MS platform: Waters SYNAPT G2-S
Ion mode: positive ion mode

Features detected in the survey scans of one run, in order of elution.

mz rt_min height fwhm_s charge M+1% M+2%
134.020 4.62 1.1e2 5 - - -
101.933 4.62 8.2e1 7 - - -
161.008 4.66 1.2e2 6 - - -
130.001 4.66 1.1e2 7 - - -
93.968 4.66 9.7e1 9 - - -
284.294 4.67 1.9e2 7 - - -
413.272 4.67 1.6e2 8 - - -
126.980 4.67 1.4e2 7 - - -
158.955 4.67 1.3e2 8 - - -
140.062 4.67 1.2e2 5 - - -
109.962 4.67 1.0e2 8 - - -
177.121 4.68 1.4e2 11 - - -
135.074 4.68 1.2e2 9 - - -
384.268 4.68 1.1e2 7 - - -
250.949 4.68 9.8e1 5 - - -
124.080 4.68 8.8e1 7 - - -
181.982 4.68 6.2e1 7 - - -
102.006 4.68 4.1e2 6 - - -
141.977 4.68 3.2e2 3 - - -
122.052 4.68 1.4e2 9 - - -
127.973 4.68 1.3e2 3 - - -
112.964 4.68 8.3e1 7 - - -
190.928 4.69 2.4e2 5 - - -
111.086 4.69 1.4e2 11 - - -
268.910 4.69 3.0e2 8 - - -
181.928 4.69 2.8e2 5 - - -
214.136 4.69 2.4e2 8 - - -
115.000 4.69 1.4e2 4 - - -
429.246 4.69 1.4e2 7 - - -
136.914 4.69 1.3e2 6 - - -
134.935 4.69 1.1e2 9 - - -
176.979 4.69 1.1e2 7 - - -
209.977 4.69 9.6e1 6 - - -
191.938 4.71 2.0e2 5 - - -
218.105 4.71 1.8e2 8 - - -
133.061 4.71 1.2e2 4 - - -
167.911 4.71 1.1e2 3 - - -
140.959 4.72 3.0e2 3 - - -
296.906 4.72 1.2e2 5 - - -
193.923 4.73 2.0e2 4 - - -
